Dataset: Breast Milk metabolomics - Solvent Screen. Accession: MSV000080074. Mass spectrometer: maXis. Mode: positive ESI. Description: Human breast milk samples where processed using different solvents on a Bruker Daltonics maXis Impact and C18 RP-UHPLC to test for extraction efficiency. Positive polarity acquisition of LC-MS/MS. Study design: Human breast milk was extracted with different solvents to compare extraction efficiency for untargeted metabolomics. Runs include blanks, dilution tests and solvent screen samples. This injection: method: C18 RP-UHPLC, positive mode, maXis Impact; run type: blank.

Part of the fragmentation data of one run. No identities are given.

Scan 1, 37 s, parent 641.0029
abundant (above 30% of base peak): m/z 290.994	297.994	320.883	368.882	397.969	455.986	487.971	511.769	539.956	602.023

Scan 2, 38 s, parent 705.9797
abundant (above 30% of base peak): m/z 644.007	705.982
less abundant (5-30%): m/z 84.960	88.077	350.866	602.022	603.020	622.023	645.013	646.008

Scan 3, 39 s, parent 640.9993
abundant (above 30% of base peak): m/z 602.024
less abundant (5-30%): m/z 329.010	331.210	401.901	424.351	428.851	518.005	562.021	619.983	637.963

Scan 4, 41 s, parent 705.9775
abundant (above 30% of base peak): m/z 644.009	705.975
less abundant (5-30%): m/z 84.964	451.465	529.055	602.017	603.019	645.013	681.004	685.983

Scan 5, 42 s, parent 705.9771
abundant (above 30% of base peak): m/z 644.012	705.984
less abundant (5-30%): m/z 84.962	582.013	602.021	622.031	644.097	645.007	646.014	704.009

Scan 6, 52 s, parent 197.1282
abundant (above 30% of base peak): m/z 120.953	156.963	174.975
less abundant (5-30%): m/z 138.955	139.953	158.967	168.966	175.976	176.981	192.982

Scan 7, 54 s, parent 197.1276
abundant (above 30% of base peak): m/z 120.953	138.952	156.967	158.969	174.974
less abundant (5-30%): m/z 84.959	139.952	154.944	157.966	176.976

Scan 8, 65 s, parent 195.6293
abundant (above 30% of base peak): m/z 156.966	174.973
less abundant (5-30%): m/z 70.066	98.058	108.066	120.956	138.958	154.076	180.086	192.985

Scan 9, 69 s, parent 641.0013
abundant (above 30% of base peak): m/z 248.980	317.988	602.021	603.030
less abundant (5-30%): m/z 228.984	393.962	542.021	562.001	582.025	617.969

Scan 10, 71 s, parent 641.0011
abundant (above 30% of base peak): m/z 539.997	582.024	602.019
less abundant (5-30%): m/z 120.978	185.028	297.987	389.980	457.892	538.018	640.996

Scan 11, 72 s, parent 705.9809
abundant (above 30% of base peak): m/z 602.024	644.009
less abundant (5-30%): m/z 84.960	240.983	499.833	524.165	645.009	645.996	685.966	705.974

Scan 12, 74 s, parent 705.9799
abundant (above 30% of base peak): m/z 644.009
less abundant (5-30%): m/z 476.816	582.027	602.020	617.971	622.028	645.009	705.979
low abundance (below 5%): m/z 437.818	596.730

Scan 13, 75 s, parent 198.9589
abundant (above 30% of base peak): m/z 106.991	138.952	156.964	158.966	174.975	176.978
less abundant (5-30%): m/z 120.955	139.949	140.960	175.973

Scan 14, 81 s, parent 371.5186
abundant (above 30% of base peak): m/z 97.992	225.933	247.934	251.923	252.934	305.351	313.951	353.956	354.885	355.951

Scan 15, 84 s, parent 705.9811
abundant (above 30% of base peak): m/z 644.011	705.983
less abundant (5-30%): m/z 272.702	457.989	499.797	583.034	602.019	622.037	645.013	646.014

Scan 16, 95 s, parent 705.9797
abundant (above 30% of base peak): m/z 644.010
less abundant (5-30%): m/z 602.024	603.018	645.012	705.982
low abundance (below 5%): m/z 425.983	455.986	465.820	486.817	569.705

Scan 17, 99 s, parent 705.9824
abundant (above 30% of base peak): m/z 644.007
less abundant (5-30%): m/z 84.958	208.065	310.998	582.015	602.017	603.023	645.013	685.977	705.981

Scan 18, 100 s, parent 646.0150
abundant (above 30% of base peak): m/z 644.010
less abundant (5-30%): m/z 398.354	440.772	441.202	492.802	504.800	542.745	549.429	602.020	646.008

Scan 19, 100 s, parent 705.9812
abundant (above 30% of base peak): m/z 644.010
less abundant (5-30%): m/z 84.956	449.786	478.854	582.009	602.022	644.858	645.014	646.016	705.979

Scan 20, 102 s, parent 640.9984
abundant (above 30% of base peak): m/z 582.015	602.021
less abundant (5-30%): m/z 423.185	428.851	446.865	508.787	540.008	599.978	603.014	630.766

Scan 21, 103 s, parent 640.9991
abundant (above 30% of base peak): m/z 229.975	368.222	388.803	393.964	410.841	531.728	547.795	602.021	603.019	617.965

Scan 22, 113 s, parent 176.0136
abundant (above 30% of base peak): m/z 120.954	138.954	156.961
less abundant (5-30%): m/z 107.963	140.959	152.955	154.964	158.952	158.975	173.974

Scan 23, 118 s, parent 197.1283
abundant (above 30% of base peak): m/z 138.952	156.963	174.974
less abundant (5-30%): m/z 106.992	110.072	120.952	139.964	170.965	175.972	176.983

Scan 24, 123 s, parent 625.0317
abundant (above 30% of base peak): m/z 622.029	623.031
less abundant (5-30%): m/z 477.988	540.005
low abundance (below 5%): m/z 393.970	415.971	455.987	475.993	541.008	558.016

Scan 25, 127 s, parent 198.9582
abundant (above 30% of base peak): m/z 140.957	156.964	174.974	176.978
less abundant (5-30%): m/z 106.992	134.944	138.958	158.972	175.971	192.980

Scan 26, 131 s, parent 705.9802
abundant (above 30% of base peak): m/z 644.008	645.009	705.983
less abundant (5-30%): m/z 108.981	484.898	602.021	603.020	622.026	644.115	685.971

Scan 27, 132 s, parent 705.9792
abundant (above 30% of base peak): m/z 644.012
less abundant (5-30%): m/z 83.023	84.960	577.737	602.026	644.111	645.013	665.952	685.978	705.982

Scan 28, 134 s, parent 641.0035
abundant (above 30% of base peak): m/z 602.021
less abundant (5-30%): m/z 110.987	334.383	414.953	435.986	471.293	518.000	563.030	603.024	637.982

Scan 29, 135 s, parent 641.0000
abundant (above 30% of base peak): m/z 602.021
less abundant (5-30%): m/z 311.363	311.945	357.003	367.864	448.838	518.000	519.339	540.000	542.810

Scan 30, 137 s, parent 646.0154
abundant (above 30% of base peak): m/z 644.009
less abundant (5-30%): m/z 220.935	410.402	413.860	492.739	524.784	603.031	622.031	628.866	643.859

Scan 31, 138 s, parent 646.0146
abundant (above 30% of base peak): m/z 644.008
less abundant (5-30%): m/z 144.975	148.173	214.186	375.895	452.083	489.030	495.461	644.107	646.016

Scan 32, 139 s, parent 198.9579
abundant (above 30% of base peak): m/z 138.957	156.962	174.975	176.978
less abundant (5-30%): m/z 84.961	121.964	122.949	154.071	158.969	170.980

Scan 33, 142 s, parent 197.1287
abundant (above 30% of base peak): m/z 120.954	156.967	174.974
less abundant (5-30%): m/z 98.065	138.956	158.967	169.144	175.022	176.979	192.981

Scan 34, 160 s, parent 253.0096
abundant (above 30% of base peak): m/z 198.930	234.950
less abundant (5-30%): m/z 152.943	199.928	200.933	216.941	218.941	230.932	235.951	236.946

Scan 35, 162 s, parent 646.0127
abundant (above 30% of base peak): m/z 644.009
less abundant (5-30%): m/z 431.408	467.491	500.478	507.072	517.304	522.987	555.331	604.892	646.014

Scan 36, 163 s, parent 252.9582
abundant (above 30% of base peak): m/z 198.930	216.944	234.951	252.958
less abundant (5-30%): m/z 122.985	133.970	149.196	166.956	199.931	236.953

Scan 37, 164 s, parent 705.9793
abundant (above 30% of base peak): m/z 644.008
less abundant (5-30%): m/z 307.262	464.804	519.289	531.106	582.005	602.017	645.015	646.008	705.976

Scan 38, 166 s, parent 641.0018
abundant (above 30% of base peak): m/z 602.022
less abundant (5-30%): m/z 331.210	420.796	455.504	462.134	512.363	544.779	553.262	569.482	623.029

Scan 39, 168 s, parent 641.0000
abundant (above 30% of base peak): m/z 602.023	603.021
less abundant (5-30%): m/z 125.994	127.990	209.959	290.940	385.291	526.402	550.385	556.760

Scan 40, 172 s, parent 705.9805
abundant (above 30% of base peak): m/z 644.010
less abundant (5-30%): m/z 311.328	388.866	441.361	566.763	602.029	622.031	645.015	685.976	705.980

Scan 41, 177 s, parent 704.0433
abundant (above 30% of base peak): m/z 644.008
less abundant (5-30%): m/z 125.070	199.106	468.158	503.881	521.847	538.313	550.786	602.026	645.012

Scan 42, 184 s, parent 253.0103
abundant (above 30% of base peak): m/z 216.937	234.951
less abundant (5-30%): m/z 137.002	152.944	180.923	198.926	208.889	212.919	218.926	239.945

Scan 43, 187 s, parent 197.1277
abundant (above 30% of base peak): m/z 120.952	138.950	156.963	174.973
less abundant (5-30%): m/z 107.048	154.073	161.056	174.830	175.977	176.979

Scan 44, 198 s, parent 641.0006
abundant (above 30% of base peak): m/z 428.873	441.871	480.797	538.008	564.781	593.850	602.018	603.020	622.023	637.968

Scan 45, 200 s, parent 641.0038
abundant (above 30% of base peak): m/z 473.134	602.022
less abundant (5-30%): m/z 211.067	425.831	446.855	454.292	454.771	478.442	519.896	558.290

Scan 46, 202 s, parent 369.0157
abundant (above 30% of base peak): m/z 243.938	247.932	271.930	309.950	317.999	351.957	354.012	355.955
less abundant (5-30%): m/z 145.025	163.121

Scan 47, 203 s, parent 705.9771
abundant (above 30% of base peak): m/z 644.012	645.013
less abundant (5-30%): m/z 87.052	184.067	278.905	487.331	645.096	646.025	679.983	705.980

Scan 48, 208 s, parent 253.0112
abundant (above 30% of base peak): m/z 198.928	234.948
less abundant (5-30%): m/z 98.983	115.958	152.947	158.930	216.938	235.950	242.918	248.867

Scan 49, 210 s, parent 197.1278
abundant (above 30% of base peak): m/z 138.951	156.963	174.974
less abundant (5-30%): m/z 93.992	139.950	140.959	151.015	158.972	172.976	175.978

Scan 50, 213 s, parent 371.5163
abundant (above 30% of base peak): m/z 229.919	247.933	269.935	276.983	288.989	298.991	308.989	311.941	331.952	355.954

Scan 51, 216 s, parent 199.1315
abundant (above 30% of base peak): m/z 138.953	156.963	158.969	174.973
less abundant (5-30%): m/z 114.989	122.950	140.952	155.965	176.977	192.982

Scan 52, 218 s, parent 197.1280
abundant (above 30% of base peak): m/z 156.961	174.973
less abundant (5-30%): m/z 106.065	120.952	138.960	138.964	139.953	158.970	175.973	176.981

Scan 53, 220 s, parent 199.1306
abundant (above 30% of base peak): m/z 138.952	156.961	174.973	176.980
less abundant (5-30%): m/z 120.951	134.946	139.952	140.961	157.959	158.968

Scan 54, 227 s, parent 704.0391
abundant (above 30% of base peak): m/z 644.011
less abundant (5-30%): m/z 162.077	388.897	461.344	481.237	505.292	562.417	622.061	635.303	645.019

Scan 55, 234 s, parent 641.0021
abundant (above 30% of base peak): m/z 409.774	432.366	469.815	471.769	476.361	602.020	603.033
less abundant (5-30%): m/z 477.464	527.748	599.273

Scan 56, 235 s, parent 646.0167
abundant (above 30% of base peak): m/z 644.008
less abundant (5-30%): m/z 146.995	356.009	396.835	441.766	482.337	487.497	546.289	591.329	646.017

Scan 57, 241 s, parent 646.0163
abundant (above 30% of base peak): m/z 644.011
less abundant (5-30%): m/z 232.933	387.139	413.800	461.322	461.826	492.783	526.384	556.751	622.036

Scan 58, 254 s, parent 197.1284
abundant (above 30% of base peak): m/z 138.951	156.963	174.972
less abundant (5-30%): m/z 108.058	133.990	139.952	170.967	175.979	176.978	192.984

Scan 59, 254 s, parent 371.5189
abundant (above 30% of base peak): m/z 100.969	185.946	196.910	233.070	247.931	288.992	299.905	314.871	330.885	355.949

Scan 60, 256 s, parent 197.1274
abundant (above 30% of base peak): m/z 138.949	156.962	174.974
less abundant (5-30%): m/z 99.068	99.988	109.019	123.080	170.037	188.975	192.985

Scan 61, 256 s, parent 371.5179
abundant (above 30% of base peak): m/z 120.976	168.001	229.926	247.931	351.973	355.957
less abundant (5-30%): m/z 198.980	204.972	267.939	313.935

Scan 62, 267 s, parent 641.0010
abundant (above 30% of base peak): m/z 105.987	392.307	401.133	447.875	486.747	500.754	527.069	564.782	602.020	603.028

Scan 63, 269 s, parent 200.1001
abundant (above 30% of base peak): m/z 138.949	156.963	158.967	174.974	192.985
less abundant (5-30%): m/z 104.013	122.947	140.957	175.968	176.978

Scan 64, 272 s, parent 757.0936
abundant (above 30% of base peak): m/z 644.009
less abundant (5-30%): m/z 103.059	136.076	140.070	421.662	524.823	547.866	548.727	561.758	670.346

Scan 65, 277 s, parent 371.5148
abundant (above 30% of base peak): m/z 108.002	254.929	265.940	271.181	297.982	308.996	311.938	313.946	318.003	355.955

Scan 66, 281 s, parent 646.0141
abundant (above 30% of base peak): m/z 644.008
less abundant (5-30%): m/z 110.040	155.075	205.011	261.086	292.893	391.815	441.269	457.320	470.306

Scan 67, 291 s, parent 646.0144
abundant (above 30% of base peak): m/z 644.009
less abundant (5-30%): m/z 359.871	452.848	456.818	472.391	485.954	504.068	516.882	529.106	558.281

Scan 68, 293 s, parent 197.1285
abundant (above 30% of base peak): m/z 138.951	156.964	174.973
less abundant (5-30%): m/z 133.978	154.947	157.958	170.960	175.970	176.980	192.985

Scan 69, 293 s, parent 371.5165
abundant (above 30% of base peak): m/z 142.945	230.965	247.931	289.907	290.896	297.992	313.943	333.942	355.953	369.307

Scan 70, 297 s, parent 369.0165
abundant (above 30% of base peak): m/z 100.972	227.052	229.922	243.946	247.933	270.921	287.986	297.985	353.965	355.956

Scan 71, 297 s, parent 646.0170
abundant (above 30% of base peak): m/z 644.010
less abundant (5-30%): m/z 282.138	311.984	356.925	420.833	457.305	467.780	502.882	554.305	622.031

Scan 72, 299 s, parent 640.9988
abundant (above 30% of base peak): m/z 144.074	306.941	353.007	458.326	461.822	516.805	545.932	602.019	603.020	622.022

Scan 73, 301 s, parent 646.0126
abundant (above 30% of base peak): m/z 644.005
less abundant (5-30%): m/z 358.846	366.265	381.403	419.835	435.252	467.319	517.755	583.010	622.027

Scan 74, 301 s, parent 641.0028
abundant (above 30% of base peak): m/z 130.992	396.844	423.959	476.500	526.745	546.410	602.031	603.024	622.011	622.051

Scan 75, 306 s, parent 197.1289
abundant (above 30% of base peak): m/z 156.963	174.973
less abundant (5-30%): m/z 133.034	138.951	139.950	140.957	152.952	158.971	175.974	192.985

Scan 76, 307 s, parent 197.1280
abundant (above 30% of base peak): m/z 138.952	156.961	174.973
less abundant (5-30%): m/z 81.070	98.065	106.994	136.942	140.956	170.967	176.971

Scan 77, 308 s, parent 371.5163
abundant (above 30% of base peak): m/z 83.995	164.962	201.963	245.939	247.934	287.942	291.938	297.986	338.950	365.991

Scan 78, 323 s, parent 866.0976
abundant (above 30% of base peak): m/z 245.079
less abundant (5-30%): m/z 185.093	241.086	246.040	246.080	392.162	489.435	564.361	644.019	652.798

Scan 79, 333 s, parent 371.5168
abundant (above 30% of base peak): m/z 100.973	120.974	254.924	287.034	296.970	297.987	311.949	312.142	319.893	355.954

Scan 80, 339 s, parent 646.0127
abundant (above 30% of base peak): m/z 644.008
less abundant (5-30%): m/z 84.081	243.087	341.910	396.849	465.109	508.800	513.314	520.087	522.252

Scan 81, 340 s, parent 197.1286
abundant (above 30% of base peak): m/z 156.963	174.973
less abundant (5-30%): m/z 98.059	119.085	121.101	138.952	154.939	157.960	175.972	192.980

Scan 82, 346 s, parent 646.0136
abundant (above 30% of base peak): m/z 644.008
less abundant (5-30%): m/z 177.834	242.981	418.850	446.332	449.884	470.906	474.290	500.874	594.247

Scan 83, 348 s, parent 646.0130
abundant (above 30% of base peak): m/z 644.009
less abundant (5-30%): m/z 410.213	428.839	449.829	470.811	520.771	528.100	530.309	533.151	534.947

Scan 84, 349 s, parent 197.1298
abundant (above 30% of base peak): m/z 138.954	156.961	174.972	192.983
less abundant (5-30%): m/z 81.070	107.048	116.954	136.934	143.052	152.952

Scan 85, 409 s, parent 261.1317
abundant (above 30% of base peak): m/z 184.099
less abundant (5-30%): m/z 108.112	168.079	170.925	182.092	183.091	184.126	185.105	238.915	251.221

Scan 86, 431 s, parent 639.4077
abundant (above 30% of base peak): m/z 639.405
less abundant (5-30%): m/z 279.053	301.142
low abundance (below 5%): m/z 90.978	260.053	330.141	351.936	359.218	459.826	477.086

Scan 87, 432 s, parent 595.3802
abundant (above 30% of base peak): m/z 595.379
less abundant (5-30%): m/z 317.112	317.205	319.227
low abundance (below 5%): m/z 199.103	219.025	271.149	320.137	412.059	592.785

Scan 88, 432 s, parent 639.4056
abundant (above 30% of base peak): m/z 639.405
less abundant (5-30%): m/z 164.939	209.042	297.065	301.137	332.224	360.207	423.742	436.252	504.292

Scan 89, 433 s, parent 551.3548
abundant (above 30% of base peak): m/z 551.354
less abundant (5-30%): m/z 301.137
low abundance (below 5%): m/z 199.096	277.215	302.144	328.694	368.849	369.235	425.218	451.142

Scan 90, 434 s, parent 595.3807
abundant (above 30% of base peak): m/z 595.380
less abundant (5-30%): m/z 172.065	180.917	186.084	186.986	219.057	314.227	380.379	416.315	490.294

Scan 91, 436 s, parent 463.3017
abundant (above 30% of base peak): m/z 463.304
less abundant (5-30%): m/z 84.958	127.036	188.069	243.120	270.874	337.156
low abundance (below 5%): m/z 159.122	270.128	297.062

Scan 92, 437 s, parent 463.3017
abundant (above 30% of base peak): m/z 463.301
less abundant (5-30%): m/z 152.895	164.934	255.166	305.373	361.389	403.282	414.917	421.213	443.255

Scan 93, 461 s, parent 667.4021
abundant (above 30% of base peak): m/z 667.404
less abundant (5-30%): m/z 295.147	310.196	311.305	337.204	343.219	378.370	420.104	444.810	622.030

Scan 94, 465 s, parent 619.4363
abundant (above 30% of base peak): m/z 477.990	540.007	558.016
less abundant (5-30%): m/z 289.945	351.960	393.971	415.972	455.988	475.995	619.433

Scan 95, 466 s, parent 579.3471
abundant (above 30% of base peak): m/z 579.347
less abundant (5-30%): m/z 299.163	300.846	301.139	311.254	315.149	337.211	516.790	576.412	577.431

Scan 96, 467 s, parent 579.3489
abundant (above 30% of base peak): m/z 579.346
less abundant (5-30%): m/z 170.061	184.072	228.090	228.979	289.157	293.026	301.146	302.151	576.413

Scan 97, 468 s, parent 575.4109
abundant (above 30% of base peak): m/z 575.415
less abundant (5-30%): m/z 286.943	296.046	319.224	335.122	337.206	339.214	420.365	489.212	537.337

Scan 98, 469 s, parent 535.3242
abundant (above 30% of base peak): m/z 535.324
less abundant (5-30%): m/z 178.814	199.053	243.903	307.193	376.767	387.781	430.331	532.388	533.397

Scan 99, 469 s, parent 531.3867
abundant (above 30% of base peak): m/z 531.385
less abundant (5-30%): m/z 158.956	200.931	264.286	317.156	359.924	374.802	394.915	413.235	433.802

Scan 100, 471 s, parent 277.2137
abundant (above 30% of base peak): m/z 149.024
less abundant (5-30%): m/z 67.992	91.056	93.068	121.029	133.976	191.084	207.081	210.110	257.260

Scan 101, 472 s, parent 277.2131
abundant (above 30% of base peak): m/z 149.023
less abundant (5-30%): m/z 91.054	97.064	138.056	139.151	142.950	153.072	156.894	162.049	189.106

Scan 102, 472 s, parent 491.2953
abundant (above 30% of base peak): m/z 491.296
less abundant (5-30%): m/z 135.083	158.050	218.158	222.909	262.906	282.917	304.259	488.362	489.198

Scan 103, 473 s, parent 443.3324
abundant (above 30% of base peak): m/z 443.334
less abundant (5-30%): m/z 102.950	125.135	167.080	182.047	257.071	265.247	266.203	301.153	424.303

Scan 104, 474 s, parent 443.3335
abundant (above 30% of base peak): m/z 443.333
less abundant (5-30%): m/z 119.086	190.945	196.108	218.940	222.252	240.916	281.878	342.859	395.217

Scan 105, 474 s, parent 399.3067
abundant (above 30% of base peak): m/z 399.306
less abundant (5-30%): m/z 134.974	262.921	270.203	278.919	285.168	287.176	303.187	343.222	391.987

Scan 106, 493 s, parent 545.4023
abundant (above 30% of base peak): m/z 545.399
less abundant (5-30%): m/z 158.966	253.081	262.918	269.208	313.813	357.203	359.223	373.252	419.770

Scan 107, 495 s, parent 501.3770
abundant (above 30% of base peak): m/z 501.376
less abundant (5-30%): m/z 90.982	158.959	257.208	261.141	332.902	341.233	405.901	420.809	499.119

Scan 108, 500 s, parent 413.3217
abundant (above 30% of base peak): m/z 413.323
less abundant (5-30%): m/z 159.082	167.005	172.102	184.075	221.166	265.095	313.202	337.202	391.135

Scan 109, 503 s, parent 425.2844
abundant (above 30% of base peak): m/z 425.286
less abundant (5-30%): m/z 180.957	184.996	189.004	199.028	245.193	281.108	316.148	319.270	398.125

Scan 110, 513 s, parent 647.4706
abundant (above 30% of base peak): m/z 647.467
less abundant (5-30%): m/z 138.014	140.084	172.021	269.195	321.098	379.275	413.117	428.889	460.995

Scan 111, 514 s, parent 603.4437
abundant (above 30% of base peak): m/z 603.444
less abundant (5-30%): m/z 90.980	110.103	180.888	184.889	241.914	276.071	325.239	327.229	599.970

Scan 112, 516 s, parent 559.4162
abundant (above 30% of base peak): m/z 559.417
less abundant (5-30%): m/z 404.259	421.201
low abundance (below 5%): m/z 158.113	185.884	220.068	225.094	256.266	322.899	557.761

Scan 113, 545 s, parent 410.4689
abundant (above 30% of base peak): m/z 410.471
less abundant (5-30%): m/z 111.121	158.961	161.096	163.000	174.996	184.889	205.117	215.258	239.084

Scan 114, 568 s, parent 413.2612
abundant (above 30% of base peak): m/z 301.139	413.261
less abundant (5-30%): m/z 125.093	133.063	156.983	189.013	302.138	410.468	411.330	411.464

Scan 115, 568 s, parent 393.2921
abundant (above 30% of base peak): m/z 149.022
less abundant (5-30%): m/z 121.027	150.025	281.166	393.292
low abundance (below 5%): m/z 124.086	173.011	206.114	349.226	391.313

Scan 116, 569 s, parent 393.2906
abundant (above 30% of base peak): m/z 149.021
less abundant (5-30%): m/z 97.104	109.095	111.006	150.024	158.996	199.022	281.164	349.225	393.289

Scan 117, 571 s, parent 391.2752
abundant (above 30% of base peak): m/z 149.021
less abundant (5-30%): m/z 150.025	279.150	389.241	389.332	391.272
low abundance (below 5%): m/z 88.938	125.115	174.984	239.082

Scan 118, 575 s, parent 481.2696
abundant (above 30% of base peak): m/z 481.270
less abundant (5-30%): m/z 178.123	184.879	197.128	226.169	264.845	272.971	283.167	291.180	358.991
